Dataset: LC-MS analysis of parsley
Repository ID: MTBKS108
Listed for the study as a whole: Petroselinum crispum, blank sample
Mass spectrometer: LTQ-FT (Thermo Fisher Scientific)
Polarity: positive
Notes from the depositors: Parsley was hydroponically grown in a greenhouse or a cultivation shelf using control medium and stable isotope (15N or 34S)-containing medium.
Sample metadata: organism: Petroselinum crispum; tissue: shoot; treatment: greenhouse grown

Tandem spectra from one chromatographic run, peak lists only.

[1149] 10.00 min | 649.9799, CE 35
strong (>30%): 491.9738 493.0209 494.0120 496.0261 535.6302 595.0756 604.0557 622.0377 626.8762
medium (5-30%): 426.0767 459.1372 494.8179 497.4057 510.9336 511.8782 512.8455 513.4526 533.8171 540.9520 551.8931 554.0480 556.9727 557.6115 560.7264 572.6033 574.9527 575.7555 576.7688 591.1458 593.8388 596.4341 605.3666 606.6785 623.0320 634.9529 638.6460

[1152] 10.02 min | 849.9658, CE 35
strong (>30%): 719.5760 734.7137 735.8062
medium (5-30%): 474.7955 623.6227 702.9722 754.4976 755.2400 776.9095 792.6883 803.7839 812.5467 816.6766 824.7186
weak (<5%): 720.8467 733.5686 784.6757 804.9050

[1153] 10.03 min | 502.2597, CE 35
strong (>30%): 428.8341 443.0126 455.9987
medium (5-30%): 344.8678 346.2058 349.0738 354.9241 371.8328 372.7108 386.1725 386.9055 388.1426 388.9344 390.9307 404.2136 405.6872 406.7979 427.2262 428.2004 445.9748 446.8732 455.2498 458.9194 475.0950 487.9424
weak (<5%): 412.9198 459.9557 500.3920

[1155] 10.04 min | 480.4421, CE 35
strong (>30%): 258.1137 346.9988 367.1063 434.1206 452.8059 458.8219
medium (5-30%): 199.0169 273.8590 329.9229 334.0101 348.8967 350.0057 351.0333 354.9541 365.2333 365.9623 398.2133 406.6915 417.0677 421.0766 423.9572 425.1400 435.1412 435.8193 439.1190 445.4131 451.9363 456.9764 460.9801 463.2719 468.0614 468.8962 469.7181 471.0501 471.7870 474.9954

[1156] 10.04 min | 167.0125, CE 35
strong (>30%): 137.0173 149.0075 154.8180 156.1762
medium (5-30%): 55.0010 138.9639 146.9845

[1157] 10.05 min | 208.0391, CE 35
strong (>30%): 167.0225 184.9459 187.1873
medium (5-30%): 132.9369 134.1692 138.0972 151.0910 161.9688 163.8679 180.0535 190.0049 196.0869
weak (<5%): 196.8669

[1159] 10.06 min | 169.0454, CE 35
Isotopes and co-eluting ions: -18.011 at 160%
strong (>30%): 127.8988
medium (5-30%): 145.8944

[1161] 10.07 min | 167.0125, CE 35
strong (>30%): 125.9074

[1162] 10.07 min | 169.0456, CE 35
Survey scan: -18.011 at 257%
strong (>30%): 127.8948
medium (5-30%): 145.9151

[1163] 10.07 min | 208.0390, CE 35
strong (>30%): 167.0034 187.2146 189.8315
medium (5-30%): 152.0551 161.9723 164.0003 178.0476 180.0819 185.0437 191.7675 196.0734
weak (<5%): 137.9311 151.0853

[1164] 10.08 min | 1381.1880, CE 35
strong (>30%): 1357.3091

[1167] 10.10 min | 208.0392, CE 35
strong (>30%): 166.8338 187.0108
medium (5-30%): 151.0221 152.0171 161.9895 179.9551 184.8648 190.1817
weak (<5%): 137.9783

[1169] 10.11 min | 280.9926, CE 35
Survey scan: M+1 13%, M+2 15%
strong (>30%): 241.9567
medium (5-30%): 237.0187 247.2162 265.3056

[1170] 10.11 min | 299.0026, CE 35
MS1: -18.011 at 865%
strong (>30%): 239.1095
medium (5-30%): 182.9382 184.9846 240.0699 253.1196 257.8245
weak (<5%): 183.8776 254.8974

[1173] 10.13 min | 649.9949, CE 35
strong (>30%): 492.2114 495.9959 504.0057 536.4688 562.0063 590.7781 603.6678 605.9256 619.8802
medium (5-30%): 495.2930 502.8139 533.5610 535.0367 537.2918 576.8516 588.8936 631.7575 638.7529

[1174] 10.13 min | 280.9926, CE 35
strong (>30%): 242.0522
medium (5-30%): 264.9967
weak (<5%): 237.0586

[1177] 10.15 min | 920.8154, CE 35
strong (>30%): 567.0875 789.8398 806.8566

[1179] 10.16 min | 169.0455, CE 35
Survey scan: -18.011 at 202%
strong (>30%): 127.9146
medium (5-30%): 145.8744

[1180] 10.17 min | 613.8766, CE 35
strong (>30%): 357.0908 500.0493 567.8098 599.7136
medium (5-30%): 214.9666 354.8283 358.4133 483.5182 484.2948 497.8723 529.4576 539.9418 557.0416 573.2370 577.2079 584.5424 585.5518 596.1644 597.2712

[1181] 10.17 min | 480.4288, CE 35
strong (>30%): 198.9370 350.7385 421.1795 434.2144 435.0164 437.3805 438.9294 442.7994 451.9600 461.9243 463.1983 465.7087
medium (5-30%): 224.0379 256.1086 258.2377 327.2192 328.8099 330.1260 331.7643 332.8395 337.0677 346.9829 348.7680 366.3224 367.1687 368.9806 383.8452 386.9940 394.6525 425.4076 437.9990 439.5304 452.7743 459.3530 466.4796 467.3540

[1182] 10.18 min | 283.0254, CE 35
strong (>30%): 241.9662
medium (5-30%): 259.8284 265.1392
weak (<5%): 259.1946

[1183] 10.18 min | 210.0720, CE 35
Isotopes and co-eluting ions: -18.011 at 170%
strong (>30%): 164.0762 169.0130 188.9961
medium (5-30%): 147.1285 152.1580 167.9944 174.2209 187.0526 191.9772 195.0900 197.9899 200.9928
weak (<5%): 83.9713 150.9981 154.1034

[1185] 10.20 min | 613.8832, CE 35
strong (>30%): 383.6931 567.9440 583.8608 587.1968 596.4147
medium (5-30%): 459.4228 541.1102 553.5823 605.1469

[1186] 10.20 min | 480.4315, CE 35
strong (>30%): 433.8870 434.8419 439.1843 453.0031
medium (5-30%): 323.0058 328.8401 329.7711 344.4251 350.8467 365.2805 389.9443 418.9708 420.9174 430.0911 435.4490 436.7879 438.2769 442.0680 451.8211 456.8416 457.6889 459.3246 461.8163 463.0194
weak (<5%): 261.1393 406.9632 409.1866 470.9117

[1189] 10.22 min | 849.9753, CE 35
strong (>30%): 753.4503

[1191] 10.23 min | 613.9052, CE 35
strong (>30%): 358.8649 403.0699 409.1197 500.8818 551.5353 567.8293 586.6562 596.0630
medium (5-30%): 355.0054 485.0161 576.9163

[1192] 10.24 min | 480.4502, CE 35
strong (>30%): 337.9102 433.7729 439.2520 457.3208 458.2752 462.1098 464.0640 465.9193 466.8371
medium (5-30%): 213.0460 299.2538 300.0670 306.0441 332.8068 350.9312 362.2574 367.2697 392.1261 419.1227 423.9365 431.8018 435.3334 436.6759 452.7978 456.4675 463.3619 468.6541

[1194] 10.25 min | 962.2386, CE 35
strong (>30%): 848.3848

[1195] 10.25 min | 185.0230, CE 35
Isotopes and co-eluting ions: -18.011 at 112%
strong (>30%): 140.9497 143.8892

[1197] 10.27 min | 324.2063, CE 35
strong (>30%): 268.1019

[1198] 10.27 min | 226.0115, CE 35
strong (>30%): 184.9205
medium (5-30%): 202.8143 205.2394

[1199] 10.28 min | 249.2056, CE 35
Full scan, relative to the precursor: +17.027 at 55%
strong (>30%): 173.0395
medium (5-30%): 100.9213 114.9133 116.9822 174.9923 202.9653 230.9768
weak (<5%): 208.0330

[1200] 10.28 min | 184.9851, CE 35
strong (>30%): 140.9056 143.8444

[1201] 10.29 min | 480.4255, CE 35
strong (>30%): 420.8802 433.9164 435.0982 457.3128
medium (5-30%): 303.0347 329.0084 332.1339 352.1096 366.9485 391.1117 422.1131 436.3074 438.5275 449.4437 452.7274 454.0544 462.1507 463.0692

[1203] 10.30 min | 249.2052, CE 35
strong (>30%): 114.8736 173.0507
medium (5-30%): 116.8652 174.9250 203.0450 231.0424
weak (<5%): 101.0066 189.1582

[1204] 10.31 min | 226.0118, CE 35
strong (>30%): 184.9217
medium (5-30%): 179.9994 202.9404 204.8806
weak (<5%): 119.8996 208.0618

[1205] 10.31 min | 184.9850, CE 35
strong (>30%): 140.8780 143.8708

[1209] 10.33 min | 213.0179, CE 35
strong (>30%): 171.9427 192.2331 195.1765
medium (5-30%): 68.9013 80.9380 82.9052 88.0135 127.0322 153.0778 155.0279 157.1289 169.0729 177.1360 181.0188 183.0692 185.1979 189.1817 204.1376
weak (<5%): 94.9034 135.1163 151.1459

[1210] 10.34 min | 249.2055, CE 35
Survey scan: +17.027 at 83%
strong (>30%): 172.9533
medium (5-30%): 100.8926 114.8809 116.9247 174.9859 203.0218 231.0453

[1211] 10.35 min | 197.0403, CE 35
strong (>30%): 104.9589 150.9659 153.0303 155.9321 179.0094
medium (5-30%): 95.0099 119.0395 135.0539 136.9741 139.0470 153.8727 154.9868 160.9581 168.9473 193.9690
weak (<5%): 83.9815 98.9988
